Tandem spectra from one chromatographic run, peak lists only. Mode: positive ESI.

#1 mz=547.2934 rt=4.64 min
89.0585 ... 253, 123.0412 ... 359, 123.0822 ... 195, 133.0836 ... 344, 137.0575 ... 219, 139.0736 ... 178, 181.0814 ... 259, 183.0641 ... 187
197.0797 ... 306, 209.0787 ... 371, 255.1195 ... 208, 393.2095 ... 204, 437.2332 ... 392, 481.2606 ... 492, 525.2858 ... 301, 545.2851 ... 798
545.6190 ... 356, 547.2872 ... 1000

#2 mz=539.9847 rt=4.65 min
87.0443 ... 129, 89.0587 ... 1000, 91.0461 ... 169, 111.0430 ... 173, 113.0582 ... 146, 123.0411 ... 160, 131.0696 ... 163, 133.0852 ... 776
134.0898 ... 151, 137.0578 ... 177, 155.0674 ... 197, 177.1125 ... 291, 237.1086 ... 147, 251.1242 ... 133, 253.1413 ... 143, 267.1176 ... 161
295.1137 ... 232, 311.1453 ... 191

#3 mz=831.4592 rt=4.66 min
89.0598 ... 82, 133.0845 ... 86, 137.0567 ... 18, 177.1099 ... 51, 209.0745 ... 35, 261.1333 ... 20, 287.1483 ... 16, 349.1810 ... 26
419.2249 ... 19, 437.2358 ... 31, 455.2184 ... 27, 481.2703 ... 20, 525.2918 ... 23, 828.4471 ... 88, 828.9558 ... 66, 829.4383 ... 36
829.9565 ... 20, 831.4557 ... 1000

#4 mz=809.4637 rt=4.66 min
89.0596 ... 585, 133.0844 ... 1000, 177.1091 ... 318, 191.0664 ... 101, 197.0763 ... 131, 221.1299 ... 200, 239.1464 ... 123, 271.1098 ... 137
306.1543 ... 107, 329.1528 ... 165, 375.2087 ... 122, 403.1914 ... 233, 431.1855 ... 175, 463.2494 ... 102, 569.3113 ... 99, 806.4327 ... 248
806.9464 ... 204, 807.4500 ... 202

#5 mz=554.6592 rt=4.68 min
87.0445 ... 185, 89.0595 ... 826, 111.0430 ... 171, 123.0422 ... 200, 123.0794 ... 161, 133.0853 ... 1000, 137.0581 ... 172, 155.0692 ... 124
177.1107 ... 276, 181.0827 ... 168, 197.0777 ... 291, 209.0744 ... 195, 267.1183 ... 195, 283.1124 ... 197, 295.1125 ... 158, 309.1305 ... 156
311.1483 ... 133, 325.1607 ... 121

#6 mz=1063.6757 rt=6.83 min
104.1061 ... 247, 123.0421 ... 118, 181.0836 ... 82, 184.0727 ... 412, 195.0993 ... 78, 209.0788 ... 142, 237.1093 ... 71, 253.0994 ... 83
253.1390 ... 70, 483.2487 ... 70, 502.3436 ... 109, 520.3417 ... 1000, 521.3460 ... 250, 542.3224 ... 106, 544.3428 ... 781, 545.3489 ... 168
566.3207 ... 104, 1063.6713 ... 146

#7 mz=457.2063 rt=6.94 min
115.0760 ... 109, 123.0425 ... 150, 123.0799 ... 264, 137.0564 ... 110, 139.0740 ... 125, 165.0923 ... 101, 179.0673 ... 88, 181.0850 ... 175
193.0824 ... 111, 197.0757 ... 141, 209.0761 ... 159, 237.1108 ... 103, 255.1215 ... 164, 282.2796 ... 198, 311.1506 ... 99, 313.2727 ... 1000
314.2776 ... 493, 325.1645 ... 93

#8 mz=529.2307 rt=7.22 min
97.0661 ... 57, 123.0413 ... 104, 123.0787 ... 57, 137.0551 ... 92, 165.0906 ... 51, 181.0839 ... 132, 193.0811 ... 44, 195.0972 ... 51
197.0775 ... 40, 209.0810 ... 84, 211.0922 ... 49, 237.1091 ... 53, 255.1201 ... 75, 267.1183 ... 80, 283.1150 ... 40, 461.2050 ... 148
462.2059 ... 52, 529.2308 ... 1000

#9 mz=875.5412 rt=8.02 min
89.0603 ... 55, 113.0593 ... 59, 121.1023 ... 54, 123.0423 ... 68, 133.0857 ... 211, 177.0899 ... 51, 177.1127 ... 68, 181.0874 ... 77
184.0752 ... 126, 197.0787 ... 71, 211.0951 ... 69, 223.0929 ... 58, 309.2802 ... 695, 310.2839 ... 134, 443.2225 ... 52, 872.5193 ... 51
873.0280 ... 68, 875.5348 ... 1000

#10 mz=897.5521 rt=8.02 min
123.0416 ... 60, 131.0682 ... 48, 133.0857 ... 149, 137.0590 ... 61, 177.1134 ... 48, 181.0860 ... 77, 195.1001 ... 73, 197.0787 ... 68
209.0775 ... 88, 237.1108 ... 49, 251.1274 ... 55, 255.1227 ... 49, 309.2812 ... 536, 310.2835 ... 121, 489.2315 ... 48, 894.5428 ... 51
895.0385 ... 58, 897.5466 ... 1000

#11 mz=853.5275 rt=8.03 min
89.0600 ... 59, 123.0411 ... 105, 123.0801 ... 53, 133.0857 ... 158, 137.0589 ... 79, 177.1102 ... 86, 181.0826 ... 91, 184.0736 ... 196
197.0810 ... 63, 209.0798 ... 57, 309.2803 ... 612, 310.2813 ... 168, 387.1993 ... 54, 403.2011 ... 52, 455.2271 ... 52, 459.2273 ... 50
850.5151 ... 54, 853.5192 ... 1000

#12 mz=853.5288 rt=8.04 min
89.0599 ... 100, 97.0645 ... 39, 123.0819 ... 39, 133.0863 ... 159, 137.0578 ... 83, 177.1122 ... 81, 179.0662 ... 45, 184.0745 ... 116
195.0990 ... 39, 197.0796 ... 47, 209.0784 ... 42, 255.1196 ... 42, 309.2819 ... 559, 310.2833 ... 147, 850.5054 ... 46, 851.0140 ... 61
851.5134 ... 65, 853.5215 ... 1000

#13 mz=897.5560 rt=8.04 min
89.0604 ... 56, 133.0860 ... 162, 137.0580 ... 36, 155.0683 ... 41, 177.1128 ... 61, 181.0865 ... 38, 197.0773 ... 37, 243.1243 ... 31
253.1020 ... 40, 255.1228 ... 38, 267.1219 ... 32, 309.2813 ... 582, 310.2846 ... 120, 525.2887 ... 36, 894.5398 ... 51, 895.0366 ... 67
895.5355 ... 42, 897.5471 ... 1000

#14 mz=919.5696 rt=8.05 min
123.0422 ... 46, 123.0806 ... 40, 133.0852 ... 115, 137.0606 ... 49, 155.0693 ... 35, 157.0871 ... 43, 177.1145 ... 70, 195.1019 ... 46
197.0795 ... 69, 209.0798 ... 34, 223.0955 ... 37, 239.0876 ... 32, 309.2807 ... 522, 310.2841 ... 98, 916.5484 ... 35, 917.0558 ... 47
917.5292 ... 39, 919.5580 ... 1000

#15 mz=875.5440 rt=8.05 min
87.0446 ... 40, 89.0604 ... 49, 123.0415 ... 57, 133.0856 ... 109, 137.0569 ... 42, 139.0741 ... 41, 177.1107 ... 49, 181.0845 ... 43
184.0745 ... 48, 197.0766 ... 40, 209.0809 ... 37, 237.1130 ... 34, 309.2807 ... 536, 310.2832 ... 149, 872.5254 ... 32, 873.0253 ... 42
873.5298 ... 50, 875.5330 ... 1000

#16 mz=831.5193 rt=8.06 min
89.0598 ... 116, 97.0649 ... 52, 99.0435 ... 66, 123.0416 ... 62, 123.0804 ... 62, 133.0866 ... 187, 137.0576 ... 61, 177.1118 ... 51
181.0840 ... 52, 184.0736 ... 305, 197.0772 ... 74, 209.0818 ... 46, 255.1220 ... 55, 267.1225 ... 48, 309.2807 ... 642, 310.2828 ... 125
829.0065 ... 76, 831.5075 ... 1000

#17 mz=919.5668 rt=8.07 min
123.0407 ... 61, 123.0807 ... 37, 131.0706 ... 59, 133.0866 ... 156, 137.0574 ... 51, 177.1118 ... 89, 209.0819 ... 52, 211.0941 ... 61
237.1113 ... 42, 251.1272 ... 35, 269.1355 ... 35, 285.1326 ... 34, 309.2808 ... 573, 310.2840 ... 122, 853.5243 ... 43, 916.5481 ... 46
917.5569 ... 54, 919.5585 ... 1000

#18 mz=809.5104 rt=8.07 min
124.9992 ... 23, 184.0739 ... 1000, 185.0774 ... 57, 309.2807 ... 98, 310.2854 ... 26, 806.5742 ... 23

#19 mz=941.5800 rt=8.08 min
89.0600 ... 58, 123.0417 ... 51, 123.0817 ... 38, 131.0693 ... 35, 133.0858 ... 142, 177.1136 ... 59, 184.0704 ... 38, 223.0925 ... 56
237.1095 ... 45, 255.1183 ... 43, 309.2810 ... 430, 310.2814 ... 140, 471.2223 ... 38, 897.5505 ... 36, 938.5565 ... 63, 939.2079 ... 143
939.5763 ... 49, 941.5739 ... 1000

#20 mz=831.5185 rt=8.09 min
89.0618 ... 62, 123.0429 ... 77, 133.0864 ... 169, 137.0565 ... 45, 177.1158 ... 45, 184.0741 ... 294, 197.0781 ... 43, 209.0781 ... 66
223.0983 ... 39, 253.1053 ... 39, 267.1227 ... 39, 287.1516 ... 54, 309.2810 ... 886, 310.2856 ... 210, 828.5011 ... 79, 829.0064 ... 69
829.5046 ... 78, 831.5067 ... 1000

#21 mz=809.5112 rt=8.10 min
133.0861 ... 29, 184.0740 ... 1000, 185.0772 ... 45, 309.2809 ... 122, 310.2853 ... 32, 806.5756 ... 28

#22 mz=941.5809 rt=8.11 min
113.0603 ... 44, 115.0744 ... 45, 123.0419 ... 97, 123.0790 ... 57, 133.0870 ... 155, 181.0852 ... 55, 195.1022 ... 70, 223.0963 ... 46
309.2802 ... 548, 310.2843 ... 169, 455.2280 ... 46, 459.2217 ... 57, 875.5309 ... 49, 898.0430 ... 46, 938.5674 ... 59, 939.2159 ... 46
939.5678 ... 61, 941.5738 ... 1000

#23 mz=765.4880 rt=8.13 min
89.0606 ... 56, 99.0438 ... 50, 123.0425 ... 63, 133.0861 ... 106, 137.0587 ... 64, 184.0738 ... 1000, 185.0768 ... 79, 197.0793 ... 81
209.0798 ... 51, 211.0955 ... 40, 237.1112 ... 52, 309.2817 ... 587, 310.2845 ... 114, 403.1963 ... 52, 443.2302 ... 43, 623.5065 ... 46
762.4632 ... 52, 763.4644 ... 39

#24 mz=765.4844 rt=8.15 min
89.0603 ... 91, 95.0854 ... 45, 123.0417 ... 83, 123.0804 ... 55, 133.0864 ... 123, 137.0592 ... 44, 177.1125 ... 40, 181.0851 ... 91
184.0739 ... 1000, 185.0770 ... 74, 197.0800 ... 73, 209.0809 ... 57, 255.1225 ... 60, 309.2806 ... 713, 310.2837 ... 210, 329.1609 ... 51
623.5098 ... 81, 762.9622 ... 59

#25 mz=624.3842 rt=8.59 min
393.9749 ... 29, 455.9915 ... 24, 475.9982 ... 27, 477.9932 ... 44, 540.0104 ... 119, 558.0220 ... 42, 622.0346 ... 1000, 624.3822 ... 45

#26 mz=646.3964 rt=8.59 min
123.0421 ... 231, 123.0818 ... 98, 137.0590 ... 170, 181.0840 ... 296, 195.0997 ... 145, 197.0804 ... 234, 209.0792 ... 158, 211.0941 ... 127
255.1230 ... 208, 267.1228 ... 207, 309.2814 ... 252, 311.1470 ... 153, 313.1623 ... 96, 323.1468 ... 105, 325.1638 ... 140, 329.1606 ... 278
341.1635 ... 230, 646.3978 ... 1000

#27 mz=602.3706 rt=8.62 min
123.0421 ... 83, 123.0798 ... 88, 137.0583 ... 45, 181.0844 ... 84, 195.1022 ... 57, 197.0790 ... 101, 209.0801 ... 97, 211.0941 ... 42
223.0921 ... 50, 255.1222 ... 68, 267.1249 ... 73, 283.1155 ... 48, 293.1395 ... 47, 309.2805 ... 207, 313.1686 ... 54, 329.1586 ... 136
341.1583 ... 43, 602.3679 ... 1000

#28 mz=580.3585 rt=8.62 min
97.0651 ... 37, 121.0633 ... 32, 123.0418 ... 55, 123.0808 ... 50, 137.0579 ... 32, 181.0851 ... 46, 197.0803 ... 50, 209.0784 ... 55
223.0958 ... 37, 237.1149 ... 37, 293.1381 ... 37, 295.1208 ... 33, 295.1557 ... 45, 307.1470 ... 33, 309.2820 ... 176, 310.2820 ... 39
311.1460 ... 33, 580.3561 ... 1000

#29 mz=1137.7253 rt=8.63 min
97.0661 ... 25, 99.0444 ... 12, 113.0614 ... 15, 123.0427 ... 29, 123.0797 ... 33, 137.0562 ... 14, 184.0740 ... 101, 197.0821 ... 13
211.0937 ... 14, 213.1091 ... 12, 237.1105 ... 21, 309.2806 ... 36, 310.2817 ... 17, 477.2404 ... 14, 529.2636 ... 14, 622.0422 ... 14
623.5109 ... 20, 1137.7245 ... 1000

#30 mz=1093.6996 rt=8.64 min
111.0814 ... 15, 113.0606 ... 16, 123.0423 ... 22, 123.0830 ... 13, 133.0853 ... 10, 137.0586 ... 16, 139.0766 ... 10, 141.0903 ... 10
157.0852 ... 10, 184.0735 ... 43, 195.0992 ... 16, 223.0943 ... 20, 255.1179 ... 13, 309.2806 ... 29, 310.2847 ... 16, 311.1436 ... 13
622.0375 ... 14, 1093.6992 ... 1000

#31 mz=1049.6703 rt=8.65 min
89.0599 ... 7, 123.0420 ... 11, 123.0797 ... 11, 137.0966 ... 7, 139.0736 ... 7, 179.1064 ... 9, 184.0749 ... 19, 193.0849 ... 9
197.0794 ... 9, 253.1081 ... 8, 267.1165 ... 9, 309.2826 ... 25, 310.2828 ... 21, 369.1801 ... 8, 517.2628 ... 7, 525.3037 ... 7
1045.7244 ... 7, 1049.6714 ... 1000

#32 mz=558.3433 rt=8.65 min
123.0420 ... 277, 123.0813 ... 86, 137.0563 ... 72, 179.0705 ... 72, 181.0837 ... 162, 193.0855 ... 63, 195.1048 ... 77, 197.0790 ... 130
223.0941 ... 80, 255.1222 ... 104, 295.1544 ... 71, 309.1675 ... 63, 309.2808 ... 335, 310.2808 ... 90, 311.1481 ... 67, 313.1624 ... 63
329.1583 ... 62, 558.3410 ... 1000

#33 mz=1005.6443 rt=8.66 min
97.0657 ... 6, 123.0419 ... 14, 123.0806 ... 8, 137.0571 ... 9, 139.0759 ... 7, 181.0854 ... 6, 184.0734 ... 10, 195.0979 ... 9
209.0785 ... 8, 237.1109 ... 10, 295.1577 ... 8, 309.2832 ... 15, 310.2843 ... 13, 311.1495 ... 8, 337.1684 ... 7, 345.1568 ... 6
591.3309 ... 6, 1005.6450 ... 1000

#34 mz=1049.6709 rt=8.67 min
113.0610 ... 11, 123.0412 ... 11, 123.0812 ... 14, 137.0579 ... 13, 179.1038 ... 9, 184.0719 ... 15, 195.0994 ... 12, 197.0797 ... 13
235.1341 ... 9, 251.1301 ... 12, 267.1174 ... 9, 309.2806 ... 51, 310.2871 ... 19, 311.1471 ... 12, 325.1637 ... 9, 399.2051 ... 9
547.2763 ... 9, 1049.6700 ... 1000

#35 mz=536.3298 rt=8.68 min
95.0850 ... 181, 109.1021 ... 232, 123.0428 ... 375, 123.0806 ... 333, 137.0554 ... 188, 169.0855 ... 163, 177.0917 ... 159, 179.1061 ... 199
181.0828 ... 165, 195.0992 ... 163, 197.0773 ... 165, 209.0788 ... 195, 237.1111 ... 183, 255.1227 ... 181, 295.1209 ... 228, 309.2822 ... 1000
310.2836 ... 193, 536.3307 ... 854

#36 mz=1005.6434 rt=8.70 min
97.0643 ... 17, 123.0415 ... 25, 133.0852 ... 24, 137.0576 ... 18, 184.0736 ... 22, 197.0785 ... 37, 211.0950 ... 23, 237.1070 ... 23
253.1059 ... 19, 255.1197 ... 21, 269.1321 ... 21, 309.2803 ... 133, 310.2830 ... 21, 339.1446 ... 16, 425.2203 ... 16, 499.2551 ... 19
535.2776 ... 17, 1005.6434 ... 1000

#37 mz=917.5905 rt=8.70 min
123.0402 ... 10, 123.0798 ... 9, 137.0568 ... 9, 181.0833 ... 17, 184.0744 ... 6, 195.0993 ... 8, 197.0787 ... 9, 209.0782 ... 10
211.0949 ... 11, 253.1049 ... 7, 253.1393 ... 7, 255.1208 ... 6, 267.1194 ... 8, 309.2824 ... 23, 310.2849 ... 13, 459.2276 ... 7
477.2444 ... 6, 917.5908 ... 1000

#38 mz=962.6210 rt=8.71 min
123.0419 ... 39, 133.0888 ... 18, 179.1051 ... 19, 181.0812 ... 19, 184.0746 ... 19, 209.0755 ... 18, 211.0922 ... 19, 237.1122 ... 21
239.0958 ... 18, 253.1054 ... 20, 255.1192 ... 22, 267.1200 ... 27, 293.1371 ... 18, 309.2816 ... 94, 310.2837 ... 28, 311.1465 ... 19
959.4877 ... 21, 962.6214 ... 1000

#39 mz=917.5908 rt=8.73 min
97.0654 ... 12, 123.0413 ... 35, 123.0815 ... 16, 137.0559 ... 12, 179.0678 ... 14, 181.0862 ... 14, 209.0801 ... 15, 211.0921 ... 13
255.1223 ... 17, 269.1404 ... 12, 271.1198 ... 11, 309.2817 ... 80, 310.2861 ... 22, 489.2378 ... 12, 501.2647 ... 12, 511.2566 ... 12
527.2509 ... 13, 917.5914 ... 1000

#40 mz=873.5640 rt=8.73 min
123.0422 ... 22, 123.0794 ... 13, 137.0572 ... 18, 177.0890 ... 9, 181.0838 ... 14, 184.0727 ... 24, 195.1003 ... 12, 197.0770 ... 10
209.0796 ... 9, 221.1153 ... 9, 237.1119 ... 10, 255.1230 ... 17, 295.1537 ... 9, 309.2815 ... 13, 441.2113 ... 9, 499.2537 ... 9
871.4357 ... 10, 873.5638 ... 1000

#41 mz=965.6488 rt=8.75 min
123.0412 ... 19, 137.0581 ... 13, 181.0844 ... 18, 207.1013 ... 10, 209.0810 ... 17, 221.1158 ... 8, 223.0958 ... 10, 237.1112 ... 17
239.1274 ... 9, 255.1226 ... 16, 265.1089 ... 8, 309.2831 ... 28, 310.2851 ... 19, 489.2330 ... 9, 961.6193 ... 81, 962.6227 ... 85
963.6245 ... 41, 965.6490 ... 1000

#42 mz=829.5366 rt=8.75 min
97.0659 ... 17, 123.0414 ... 46, 123.0804 ... 30, 137.0576 ... 38, 181.0841 ... 24, 184.0742 ... 341, 185.0759 ... 20, 195.0994 ... 26
197.0796 ... 35, 209.0794 ... 26, 251.1264 ... 18, 255.1242 ... 18, 325.1705 ... 14, 385.1880 ... 14, 387.2036 ... 18, 425.2180 ... 15
649.5330 ... 17, 829.5371 ... 1000

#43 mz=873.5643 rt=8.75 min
113.0595 ... 23, 123.0421 ... 27, 123.0807 ... 32, 133.0859 ... 24, 137.0578 ... 55, 139.0742 ... 35, 184.0743 ... 87, 197.0798 ... 44
221.1155 ... 23, 223.0956 ... 24, 237.1120 ... 36, 251.1264 ... 23, 253.1042 ... 25, 255.1205 ... 26, 309.2805 ... 152, 310.2853 ... 33
311.1499 ... 22, 873.5635 ... 1000

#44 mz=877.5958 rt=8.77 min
123.0427 ... 17, 123.0791 ... 9, 184.0736 ... 29, 197.0792 ... 14, 209.0789 ... 13, 211.0945 ... 10, 255.1233 ... 10, 267.1258 ... 12
309.2787 ... 12, 310.2854 ... 12, 329.1599 ... 8, 381.1889 ... 8, 443.2297 ... 10, 517.2655 ... 8, 873.5645 ... 39, 874.5673 ... 69
875.5661 ... 27, 877.5954 ... 1000

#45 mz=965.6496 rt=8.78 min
113.0592 ... 28, 123.0419 ... 41, 137.0580 ... 29, 181.0847 ... 34, 195.0996 ... 23, 197.0793 ... 46, 209.0799 ... 40, 223.0978 ... 25
237.1102 ... 34, 253.1415 ... 26, 255.1247 ... 33, 309.2809 ... 61, 310.2858 ... 34, 499.2511 ... 30, 961.6180 ... 214, 962.6215 ... 318
963.6252 ... 130, 965.6501 ... 1000

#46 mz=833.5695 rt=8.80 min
123.0416 ... 20, 123.0816 ... 11, 124.9990 ... 13, 137.0589 ... 16, 181.0833 ... 14, 184.0743 ... 298, 185.0777 ... 19, 195.1016 ... 11
197.0800 ... 14, 237.1113 ... 11, 255.1234 ... 16, 309.2794 ... 12, 310.2854 ... 12, 649.5226 ... 12, 829.5408 ... 18, 830.5398 ... 50
831.5449 ... 20, 833.5687 ... 1000

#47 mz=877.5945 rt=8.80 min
97.0647 ... 18, 123.0411 ... 35, 137.0586 ... 14, 181.0847 ... 17, 184.0733 ... 47, 195.1012 ... 13, 197.0785 ... 16, 223.0960 ... 13
255.1225 ... 17, 309.2802 ... 18, 310.2824 ... 15, 325.1626 ... 13, 471.2250 ... 13, 873.5594 ... 52, 874.5682 ... 89, 875.4373 ... 13
875.5769 ... 39, 877.5959 ... 1000

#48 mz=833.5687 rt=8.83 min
123.0417 ... 48, 123.0817 ... 22, 137.0565 ... 27, 139.0742 ... 19, 181.0843 ... 23, 184.0734 ... 578, 185.0782 ... 41, 197.0797 ... 24
237.1123 ... 23, 255.1229 ... 24, 271.1155 ... 17, 325.1617 ... 18, 403.2025 ... 18, 773.5159 ... 17, 829.5343 ... 30, 830.5421 ... 95
831.5426 ... 49, 833.5691 ... 1000

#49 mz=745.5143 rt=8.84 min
123.0420 ... 52, 137.0573 ... 32, 179.1060 ... 17, 181.0845 ... 36, 184.0740 ... 496, 185.0765 ... 30, 195.0984 ... 17, 209.0789 ... 26
237.1107 ... 26, 255.1208 ... 28, 267.1224 ... 25, 295.1536 ... 16, 329.1567 ... 25, 385.1874 ... 17, 387.2015 ... 22, 443.2263 ... 17
742.4872 ... 31, 745.5146 ... 1000

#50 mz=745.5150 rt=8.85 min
123.0419 ... 63, 123.0803 ... 27, 137.0580 ... 34, 181.0824 ... 38, 183.0640 ... 24, 184.0744 ... 639, 185.0778 ... 43, 195.1004 ... 31
197.0802 ... 39, 209.0806 ... 34, 237.1129 ... 25, 255.1227 ... 37, 295.1534 ... 31, 329.1581 ... 28, 385.1891 ... 24, 387.1983 ... 28
742.4847 ... 29, 745.5131 ... 1000

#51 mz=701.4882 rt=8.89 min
123.0425 ... 95, 123.0810 ... 48, 137.0579 ... 63, 184.0744 ... 621, 195.0995 ... 54, 197.0805 ... 74, 209.0791 ... 58, 223.0938 ... 48
237.1126 ... 58, 255.1215 ... 55, 267.1235 ... 49, 329.1590 ... 78, 341.1577 ... 54, 385.1833 ... 73, 387.2010 ... 50, 399.2043 ... 45
698.4585 ... 48, 701.4892 ... 1000

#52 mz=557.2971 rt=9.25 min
123.0415 ... 1000, 123.0806 ... 358, 137.0575 ... 491, 139.0751 ... 365, 181.0838 ... 776, 183.0652 ... 302, 193.0841 ... 368, 195.1006 ... 449
197.0795 ... 475, 209.0787 ... 328, 223.0956 ... 371, 235.1311 ... 442, 237.1110 ... 416, 251.1265 ... 355, 255.1232 ... 346, 295.1524 ... 465
311.1509 ... 308, 313.1652 ... 469

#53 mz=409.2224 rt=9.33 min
95.0859 ... 337, 109.1024 ... 247, 123.0420 ... 299, 123.0800 ... 413, 123.1172 ... 161, 124.9999 ... 223, 137.0966 ... 188, 163.0743 ... 191
179.1045 ... 163, 184.0732 ... 1000, 193.0849 ... 262, 209.0767 ... 169, 221.1195 ... 178, 223.0939 ... 193, 237.1113 ... 231, 264.2703 ... 335
277.1433 ... 225, 351.1772 ... 161

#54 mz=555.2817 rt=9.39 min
123.0417 ... 1000, 123.0798 ... 376, 137.0584 ... 340, 181.0842 ... 726, 193.0853 ... 459, 195.1001 ... 473, 197.0790 ... 417, 209.0772 ... 270
223.0950 ... 300, 235.1335 ... 371, 237.1105 ... 332, 253.1074 ... 264, 255.1217 ... 399, 267.1219 ... 350, 295.1533 ... 392, 311.1462 ... 268
351.1824 ... 277, 553.3007 ... 333

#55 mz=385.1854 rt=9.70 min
95.0865 ... 145, 123.0419 ... 615, 123.0805 ... 398, 125.0204 ... 225, 137.0565 ... 189, 138.0641 ... 149, 139.0752 ... 150, 165.0541 ... 163
179.0696 ... 159, 179.1052 ... 187, 181.0828 ... 206, 183.0632 ... 470, 193.0836 ... 161, 197.0793 ... 217, 209.0798 ... 176, 237.1108 ... 261
253.1069 ... 163, 255.1209 ... 1000

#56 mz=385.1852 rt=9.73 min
95.0862 ... 166, 97.0646 ... 166, 109.1005 ... 248, 121.0622 ... 213, 121.1005 ... 197, 123.0416 ... 538, 123.0806 ... 358, 137.0566 ... 147
138.0642 ... 130, 139.0755 ... 146, 179.0688 ... 147, 179.1044 ... 236, 181.0834 ... 254, 183.0629 ... 456, 195.1010 ... 120, 197.0806 ... 164
237.1067 ... 165, 255.1210 ... 1000

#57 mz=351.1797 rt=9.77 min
95.0850 ... 165, 123.0428 ... 103, 123.0797 ... 331, 123.1163 ... 146, 125.0005 ... 281, 179.0677 ... 178, 184.0736 ... 1000, 193.0834 ... 136
209.0813 ... 126, 235.0954 ... 123, 235.1285 ... 126, 237.1107 ... 97, 264.2697 ... 486, 265.2736 ... 159, 291.1590 ... 104, 293.1362 ... 202
349.1997 ... 171, 351.1788 ... 388

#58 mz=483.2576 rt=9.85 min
109.1010 ... 353, 123.0414 ... 1000, 123.0805 ... 418, 123.1167 ... 346, 137.0576 ... 601, 163.0722 ... 341, 179.0684 ... 484, 181.0838 ... 510
195.1002 ... 460, 197.0790 ... 396, 209.0790 ... 424, 223.0948 ... 469, 237.1094 ... 833, 251.1240 ... 371, 255.1233 ... 371, 295.1530 ... 384
481.2513 ... 434, 483.2587 ... 401

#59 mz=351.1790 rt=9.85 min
109.1000 ... 201, 123.0422 ... 212, 123.0803 ... 236, 124.9997 ... 230, 137.0959 ... 137, 179.1044 ... 129, 181.0844 ... 234, 184.0743 ... 1000
193.0848 ... 145, 221.0789 ... 122, 223.0959 ... 189, 235.0950 ... 182, 237.1129 ... 127, 264.2697 ... 673, 293.1385 ... 324, 349.1599 ... 126
349.2023 ... 148, 351.1794 ... 343

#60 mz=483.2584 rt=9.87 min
121.1023 ... 325, 123.0414 ... 1000, 123.0810 ... 382, 137.0581 ... 367, 139.0727 ... 376, 179.0702 ... 300, 179.1055 ... 448, 181.0842 ... 840
183.0614 ... 331, 193.0852 ... 491, 195.0998 ... 627, 197.0811 ... 304, 209.0776 ... 342, 223.0944 ... 474, 237.1106 ... 648, 251.1260 ... 426
255.1202 ... 320, 295.1529 ... 349

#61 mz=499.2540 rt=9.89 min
97.0655 ... 328, 109.1012 ... 358, 123.0411 ... 1000, 123.0791 ... 464, 177.0892 ... 337, 179.0678 ... 344, 179.1060 ... 333, 181.0839 ... 648
183.0615 ... 497, 195.0988 ... 734, 209.0802 ... 521, 223.0956 ... 408, 235.1326 ... 428, 237.1101 ... 762, 253.1062 ... 299, 255.1215 ... 615
267.1219 ... 366, 295.1507 ... 379

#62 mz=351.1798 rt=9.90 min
95.0853 ... 154, 109.1019 ... 237, 123.0424 ... 198, 123.0796 ... 375, 124.9999 ... 193, 181.0811 ... 197, 184.0735 ... 1000, 193.0845 ... 196
221.1113 ... 175, 235.0920 ... 216, 235.1341 ... 228, 264.2677 ... 543, 265.2712 ... 154, 291.1560 ... 161, 293.1371 ... 348, 349.1651 ... 236
349.1984 ... 234, 351.1792 ... 427

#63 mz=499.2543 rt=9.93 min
123.0416 ... 1000, 123.0802 ... 404, 137.0565 ... 398, 165.0512 ... 295, 177.0889 ... 404, 181.0828 ... 717, 193.0839 ... 305, 195.1003 ... 329
197.0799 ... 354, 209.0786 ... 344, 223.0944 ... 297, 235.1306 ... 369, 237.1105 ... 433, 251.1279 ... 348, 255.1192 ... 621, 267.1202 ... 314
295.1534 ... 385, 497.2718 ... 416

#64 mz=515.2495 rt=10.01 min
97.0653 ... 313, 99.0436 ... 285, 123.0410 ... 1000, 123.0793 ... 389, 137.0571 ... 370, 139.0747 ... 293, 179.0683 ... 336, 179.1065 ... 298
181.0845 ... 539, 193.0825 ... 305, 195.1007 ... 358, 197.0790 ... 666, 209.0777 ... 518, 237.1101 ... 527, 255.1208 ... 688, 256.2628 ... 270
283.2623 ... 259, 325.1639 ... 260

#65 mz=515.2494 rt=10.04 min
97.0642 ... 316, 123.0413 ... 1000, 123.0800 ... 411, 137.0583 ... 363, 165.0901 ... 270, 181.0830 ... 629, 183.0639 ... 289, 195.0990 ... 322
197.0797 ... 396, 209.0783 ... 287, 211.0949 ... 269, 237.1102 ... 515, 251.1258 ... 329, 255.1218 ... 473, 267.1182 ... 478, 271.1186 ... 298
283.2634 ... 344, 295.1507 ... 329

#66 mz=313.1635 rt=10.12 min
95.0857 ... 213, 97.0634 ... 346, 109.1015 ... 296, 111.0441 ... 297, 121.0630 ... 170, 121.1016 ... 432, 123.0417 ... 501, 123.0800 ... 1000
125.0951 ... 168, 137.0953 ... 369, 139.0739 ... 175, 139.1103 ... 167, 173.0954 ... 192, 181.0843 ... 751, 183.0616 ... 563, 237.1111 ... 176
253.1404 ... 240, 313.1611 ... 221

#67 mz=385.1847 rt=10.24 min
97.0654 ... 231, 109.1015 ... 165, 121.0635 ... 200, 121.1016 ... 151, 123.0410 ... 744, 123.0802 ... 612, 124.0844 ... 119, 125.0213 ... 122
137.0579 ... 198, 139.0731 ... 181, 179.1056 ... 186, 181.0840 ... 266, 183.0629 ... 511, 195.0992 ... 161, 197.0796 ... 293, 223.0926 ... 179
237.1085 ... 143, 255.1195 ... 1000

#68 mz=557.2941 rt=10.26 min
121.0626 ... 404, 123.0417 ... 1000, 123.0798 ... 813, 137.0574 ... 456, 177.0885 ... 503, 181.0843 ... 921, 195.1005 ... 850, 197.0762 ... 441
221.1146 ... 383, 235.1307 ... 582, 237.1111 ... 682, 253.1047 ... 433, 255.1199 ... 792, 295.1520 ... 386, 311.1482 ... 438, 313.1624 ... 648
329.1578 ... 539, 557.2912 ... 487

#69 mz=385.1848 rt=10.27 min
95.0847 ... 156, 97.0635 ... 149, 109.0651 ... 152, 109.1021 ... 181, 121.0618 ... 155, 121.1002 ... 251, 123.0421 ... 720, 123.0801 ... 419
137.0586 ... 224, 137.0965 ... 202, 177.0905 ... 198, 179.0689 ... 190, 179.1048 ... 167, 181.0837 ... 271, 183.0629 ... 772, 197.0786 ... 205
237.1117 ... 167, 255.1209 ... 1000

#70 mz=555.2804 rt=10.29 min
123.0416 ... 1000, 123.0797 ... 586, 137.0574 ... 332, 181.0846 ... 721, 193.0847 ... 286, 195.0995 ... 468, 197.0785 ... 313, 209.0788 ... 409
221.1145 ... 302, 223.0949 ... 412, 235.1287 ... 281, 237.1103 ... 492, 253.1403 ... 330, 255.1210 ... 331, 295.1518 ... 397, 311.1480 ... 271
313.1639 ... 264, 553.3012 ... 273

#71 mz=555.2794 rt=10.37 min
123.0416 ... 1000, 123.0806 ... 676, 137.0574 ... 394, 177.0876 ... 358, 179.0675 ... 372, 181.0849 ... 619, 193.0826 ... 527, 195.0995 ... 355
197.0797 ... 435, 209.0786 ... 581, 237.1102 ... 803, 251.1242 ... 489, 253.1051 ... 381, 255.1236 ... 444, 267.1201 ... 362, 295.1512 ... 410
311.1471 ... 455, 313.1611 ... 368

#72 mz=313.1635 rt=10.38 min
97.0651 ... 312, 99.0435 ... 184, 105.0695 ... 189, 109.0641 ... 390, 109.1011 ... 327, 111.0796 ... 187, 119.0852 ... 231, 121.1005 ... 322
123.0420 ... 218, 123.0806 ... 773, 124.0827 ... 185, 137.0944 ... 183, 147.1176 ... 187, 149.0945 ... 187, 159.1164 ... 204, 179.1057 ... 257
181.0835 ... 1000, 183.0633 ... 528

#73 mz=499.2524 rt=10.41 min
97.0639 ... 241, 109.1012 ... 294, 123.0413 ... 1000, 123.0807 ... 593, 137.0565 ... 363, 177.0875 ... 252, 181.0838 ... 797, 193.0850 ... 276
195.0992 ... 563, 197.0778 ... 380, 209.0800 ... 285, 223.0953 ... 273, 235.1308 ... 277, 237.1105 ... 552, 251.1267 ... 234, 255.1207 ... 510
267.1224 ... 286, 295.1543 ... 236

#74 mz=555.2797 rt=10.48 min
123.0410 ... 788, 123.0806 ... 652, 124.0872 ... 528, 137.0570 ... 510, 181.0836 ... 1000, 193.0836 ... 402, 195.0979 ... 505, 197.0783 ... 797
209.0792 ... 570, 223.0937 ... 371, 237.1109 ... 654, 251.1254 ... 347, 293.1703 ... 341, 295.1180 ... 404, 295.1523 ... 405, 311.1454 ... 493
313.1603 ... 385, 555.2856 ... 341

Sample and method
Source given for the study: Homo sapiens
Mass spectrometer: maXis
Extract: ethanol
Method: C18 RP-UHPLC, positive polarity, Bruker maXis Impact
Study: CIAO C18-LC-MS/MS Positive Polarity
MassIVE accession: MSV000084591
